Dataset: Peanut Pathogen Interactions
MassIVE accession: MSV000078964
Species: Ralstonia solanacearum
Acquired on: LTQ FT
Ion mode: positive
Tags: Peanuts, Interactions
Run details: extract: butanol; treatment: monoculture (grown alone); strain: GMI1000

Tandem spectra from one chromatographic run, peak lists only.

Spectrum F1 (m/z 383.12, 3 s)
- S (50-100%): 327.014
- M (10-50%): 270.292	299.172	311.003	337.154	364.289	365.172	366.253
- W (0-10%): 214.253	282.335	300.252	324.256	350.209	367.199

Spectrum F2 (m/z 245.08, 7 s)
- S (50-100%): 226.193
- M (10-50%): 85.989	170.889	199.054	217.095
- W (0-10%): 84.998	132.009	160.798	172.217	172.969	185.032	201.169	209.097	228.196

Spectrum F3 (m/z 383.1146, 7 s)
- S (50-100%): 327.058
- M (10-50%): 270.292	297.180	299.203	311.159	350.194	364.291	365.174	366.234	367.202
- W (0-10%): 300.326	339.182	355.187	373.367

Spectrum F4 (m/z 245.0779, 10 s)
- S (50-100%): 226.183	227.074
- M (10-50%): 85.957	170.975	199.136	200.173	213.069	217.021	228.088
- W (0-10%): 119.981	172.125	185.035	189.031	209.039

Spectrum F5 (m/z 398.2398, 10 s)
- S (50-100%): 315.243	380.298	382.238	383.235
- M (10-50%): 210.141	282.182	313.267	325.120	331.162	352.076	366.671	388.785
- W (0-10%): 299.138	309.268

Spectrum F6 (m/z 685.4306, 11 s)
- S (50-100%): 666.528	667.501
- M (10-50%): 429.909	598.384	641.367
- W (0-10%): 281.097	428.996	597.602	613.068	613.884	640.312	648.719	652.726	657.525

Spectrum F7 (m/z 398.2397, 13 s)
- S (50-100%): 315.222	380.201	382.220	383.274
- M (10-50%): 210.086	313.118	324.239	340.237	366.309	379.441	389.134
- W (0-10%): 164.962	282.317	309.380

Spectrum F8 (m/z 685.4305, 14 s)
- S (50-100%): 666.379	667.301
- M (10-50%): 429.064	430.172	598.440	599.481	640.721	641.412	653.465
- W (0-10%): 342.109	558.373	567.249	649.475	669.366

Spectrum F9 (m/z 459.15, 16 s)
- S (50-100%): 399.292
- M (10-50%): 381.321	398.427	440.206	441.152
- W (0-10%): 158.008	199.055	380.671	400.262	402.176	412.138	413.154	414.266	415.235

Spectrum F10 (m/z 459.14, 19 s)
- S (50-100%): 399.305
- M (10-50%): 381.329	398.447	400.304	440.234	441.155
- W (0-10%): 158.093	199.113	380.438	382.228	412.216	413.155	423.225	449.514

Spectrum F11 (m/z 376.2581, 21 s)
- S (50-100%): 293.177	302.137
- M (10-50%): 209.095	358.149
- W (0-10%): 210.063	219.070	275.216

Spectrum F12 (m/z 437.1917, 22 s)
- S (50-100%): 303.067
- M (10-50%): 418.220	419.250
- W (0-10%): 219.052	243.119	259.061	363.199	376.254	377.218	391.260	404.418	405.281	407.097	420.273

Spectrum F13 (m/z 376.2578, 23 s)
- S (50-100%): 293.182	302.151
- M (10-50%): 209.076	358.160
- W (0-10%): 210.053	219.070	275.125

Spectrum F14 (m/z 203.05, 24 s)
- S (50-100%): 185.081
- M (10-50%): 85.954	112.956	129.052	132.006	133.055	142.936	157.093	158.916	160.919	174.913	193.773
- W (0-10%): 116.080	141.063

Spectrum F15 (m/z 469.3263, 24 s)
- S (50-100%): 329.121
- M (10-50%): 188.907	330.192
- W (0-10%): 170.888

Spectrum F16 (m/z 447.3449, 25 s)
- S (50-100%): 148.900
- M (10-50%): 140.926	167.016	303.095	306.989	387.006	402.319	403.253	428.206	429.190	430.362	431.115
- W (0-10%): 282.099	401.330

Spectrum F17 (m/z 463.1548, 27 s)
- S (50-100%): 337.125
- M (10-50%): 199.076	241.122	245.029	282.110	329.063	377.281	419.181	425.286	426.209	431.262	444.236	445.231	446.191

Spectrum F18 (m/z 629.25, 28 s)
- S (50-100%): 610.429
- M (10-50%): 261.087	375.206	409.240	507.221	538.347	570.387	584.223	592.336	593.352	611.384	619.419
- W (0-10%): 585.214	612.374

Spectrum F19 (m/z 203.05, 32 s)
- S (50-100%): 184.959
- M (10-50%): 85.986	112.934	132.073	143.006	157.068	160.964	175.100
- W (0-10%): 116.053	121.082	134.977	147.099	171.010	186.072

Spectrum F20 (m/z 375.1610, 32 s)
- S (50-100%): 314.188	318.159	357.125	359.293
- M (10-50%): 249.176	275.211	291.222	300.215	313.194	328.365	329.090	331.218	356.235	358.284

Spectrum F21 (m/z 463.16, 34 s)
- S (50-100%): 337.128
- M (10-50%): 199.013	282.169	329.116	377.190	418.196	419.185	425.383	426.253	431.239	444.203	445.226
- W (0-10%): 214.984	446.195

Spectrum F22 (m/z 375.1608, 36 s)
- S (50-100%): 314.188	318.186	357.139	359.343
- M (10-50%): 249.137	275.070	291.181	300.230	315.141	319.207	331.200	356.153	358.275	370.240

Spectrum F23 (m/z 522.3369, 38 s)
- S (50-100%): 447.497	448.352	463.277	489.387	504.254
- M (10-50%): 298.176	381.131	421.338	437.296	449.345	479.348	503.294	505.291	513.445

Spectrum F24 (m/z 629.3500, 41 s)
- S (50-100%): 610.389	611.447
- M (10-50%): 331.255	375.206	538.299	540.328	556.350	568.723	570.380	572.415	584.243	591.147	592.383	593.322

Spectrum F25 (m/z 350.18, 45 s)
- S (50-100%): 304.137	331.194	332.107
- M (10-50%): 207.100	209.902	226.992	230.132	236.092	276.149	303.203	305.107	322.166	333.122	340.770

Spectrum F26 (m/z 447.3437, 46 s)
- S (50-100%): 148.920
- M (10-50%): 167.016	282.132	300.250	303.069	306.966	401.103	402.212	403.214	415.229	428.368	429.205	430.437	431.147

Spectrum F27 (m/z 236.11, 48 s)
- S (50-100%): 190.048	218.054
- M (10-50%): 110.963	163.053	166.078	167.088	168.051	179.061	180.022	191.073	192.005	208.057	221.102	227.135

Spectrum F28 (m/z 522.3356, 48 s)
- S (50-100%): 448.347
- M (10-50%): 254.216	270.321	298.324	381.217	382.296	437.245	447.409	463.339	478.224	479.222	489.318	503.508	504.370

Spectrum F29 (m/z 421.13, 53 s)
- S (50-100%): 321.084
- M (10-50%): 146.858	403.163
- W (0-10%): 202.960	221.054	293.107	294.111	295.123	347.156	349.170	376.220	377.170	402.221	404.168

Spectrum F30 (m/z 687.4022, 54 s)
- S (50-100%): 668.344	669.336
- M (10-50%): 255.218	419.184	459.249	525.321	613.325	614.454	643.327	649.413	654.411	655.388	658.457	677.907

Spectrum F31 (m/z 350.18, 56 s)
- S (50-100%): 210.123	304.210	332.087
- M (10-50%): 192.045	207.203	236.109	276.172	282.196	303.347	305.153	306.210	322.172	331.146	333.054

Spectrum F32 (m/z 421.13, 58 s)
- S (50-100%): 321.104
- M (10-50%): 146.940	403.171
- W (0-10%): 203.025	220.984	293.123	294.097	295.186	347.197	349.176	375.205	376.245	377.241	402.211

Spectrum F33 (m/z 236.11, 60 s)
- S (50-100%): 190.056	208.067
- M (10-50%): 136.980	163.182	165.973	167.205	175.115	191.050	216.926	218.057	221.008	226.927	230.099
- W (0-10%): 194.130

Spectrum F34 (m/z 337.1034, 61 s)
- S (50-100%): 319.147
- M (10-50%): 194.061	206.073	220.153	224.100	254.167	263.297	264.081	277.098	291.253	301.353	305.148	318.172	320.204

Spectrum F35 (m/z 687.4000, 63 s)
- S (50-100%): 668.320	669.291
- M (10-50%): 375.232	419.268	459.131	525.195	557.655	614.737	640.894	643.191	654.443	655.386	657.316	671.285

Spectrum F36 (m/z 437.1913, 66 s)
- S (50-100%): 303.086
- M (10-50%): 418.228	419.237
- W (0-10%): 219.078	243.120	259.059	363.319	364.343	376.239	377.295	393.263	405.263	407.161	420.141

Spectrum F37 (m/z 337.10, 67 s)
- S (50-100%): 318.339	319.264
- M (10-50%): 194.051	206.109	208.129	220.132	254.170	264.159	266.045	277.061	291.185	305.148	320.142	327.683

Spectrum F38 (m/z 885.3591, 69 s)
- S (50-100%): 767.168	807.190
- M (10-50%): 649.186	689.191
- W (0-10%): 571.240	729.210

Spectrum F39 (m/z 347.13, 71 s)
- S (50-100%): 184.919	329.155
- M (10-50%): 128.997	261.055	287.204	291.111	301.065	303.177	311.219	315.161	317.034	319.209	328.342	330.205

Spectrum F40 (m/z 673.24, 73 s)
- S (50-100%): 375.135	419.323	510.163	636.372	654.381
- M (10-50%): 348.195	509.135	584.345	585.326	628.365	629.258	635.322	640.375	655.336

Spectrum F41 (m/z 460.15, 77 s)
- S (50-100%): 386.138	400.265	441.187	442.176
- M (10-50%): 177.064	309.159	382.388	383.323	399.210	403.307	413.232	415.146	417.204	427.229

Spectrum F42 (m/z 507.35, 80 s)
- S (50-100%): 376.186	381.168
- M (10-50%): 243.115	421.191	433.380	463.243	475.338	489.291	490.367
- W (0-10%): 419.345	432.508	434.303	435.293	461.223

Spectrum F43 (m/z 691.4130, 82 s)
- S (50-100%): 463.247
- M (10-50%): 419.223	464.294	503.315	511.123	529.246	550.437	571.391	631.190	647.214	649.388	659.354	673.399
- W (0-10%): 672.673

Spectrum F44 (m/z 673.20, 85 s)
- S (50-100%): 419.251	510.137	636.285	654.386
- M (10-50%): 347.111	348.078	375.267	508.897	584.304	585.347	628.348	629.220	635.318	655.289

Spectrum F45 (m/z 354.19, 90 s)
- S (50-100%): 335.240	336.180
- M (10-50%): 279.058	280.147	281.145	282.306	283.245	297.231	307.225	308.136	309.245	310.116	321.259	325.204

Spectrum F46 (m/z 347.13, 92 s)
- S (50-100%): 184.914	329.162
- M (10-50%): 261.169	275.060	287.177	291.090	301.102	303.131	311.093	314.131	315.179	317.051	328.351	330.264

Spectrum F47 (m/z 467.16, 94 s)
- S (50-100%): 245.094	377.260
- M (10-50%): 393.254	394.137	398.258	422.246	435.286	448.239	449.202	450.263
- W (0-10%): 355.125	420.254	423.335	434.402

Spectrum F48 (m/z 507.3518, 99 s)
- S (50-100%): 381.160
- M (10-50%): 243.182	376.234	421.181	433.344	463.261	475.313	489.200
- W (0-10%): 254.187	287.150	432.217	434.306	474.568	490.293

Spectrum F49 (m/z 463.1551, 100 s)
- S (50-100%): 337.122
- M (10-50%): 198.975	215.118	338.152	377.175	390.213	419.244	425.287	431.261	445.219	446.193
- W (0-10%): 245.035	282.128	329.217

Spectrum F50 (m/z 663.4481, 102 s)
- S (50-100%): 607.240
- M (10-50%): 551.233	552.231	608.232
- W (0-10%): 495.236	496.267

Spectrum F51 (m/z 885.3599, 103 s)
- S (50-100%): 767.188	807.190
- M (10-50%): 649.178	689.181
- W (0-10%): 571.252	729.257

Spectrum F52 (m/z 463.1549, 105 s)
- S (50-100%): 337.130
- M (10-50%): 199.020	215.066	244.910	282.197	329.006	338.222	377.183	417.236	419.238	425.293	431.269	445.211	446.179

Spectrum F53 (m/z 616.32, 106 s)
- S (50-100%): 331.123
- M (10-50%): 332.244	349.282	375.272	497.061	527.450	569.279	571.311	583.407	586.980	597.248	598.309
- W (0-10%): 579.261	599.335

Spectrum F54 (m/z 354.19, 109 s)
- S (50-100%): 335.197	336.131
- M (10-50%): 123.054	241.070	271.040	279.093	280.042	282.196	283.142	307.227	309.261	310.133	321.220	325.231

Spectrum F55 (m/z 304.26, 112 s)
- S (50-100%): 256.202
- M (10-50%): 116.000	121.997	212.261	286.212
- W (0-10%): 101.979	116.947	117.994	159.999	205.057	267.218	276.111	285.243	287.098

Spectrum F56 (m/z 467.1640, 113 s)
- S (50-100%): 377.246
- M (10-50%): 244.947	354.899	376.265	393.214	394.174	398.282	422.229	435.294	448.227	449.217	450.296
- W (0-10%): 421.149	423.220

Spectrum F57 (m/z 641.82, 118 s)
- S (50-100%): 552.175	555.410	595.278	605.293	623.360	624.309	625.377
- M (10-50%): 376.334	515.314	525.315	569.298	581.401	583.285	597.340

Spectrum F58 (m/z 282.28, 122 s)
- S (50-100%): 247.171	265.193
- M (10-50%): 250.116
- W (0-10%): 127.952	135.081	149.016	151.141	163.134	170.086	177.179	184.089	191.089	264.308	266.028

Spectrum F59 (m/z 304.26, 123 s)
- S (50-100%): 256.213
- M (10-50%): 115.942	121.986	212.155	286.224
- W (0-10%): 101.993	116.987	158.964	160.058	205.048	230.017	276.073	285.217	287.179

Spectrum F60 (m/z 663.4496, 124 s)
- S (50-100%): 607.265
- M (10-50%): 551.215	552.218	608.243
- W (0-10%): 495.273	496.392
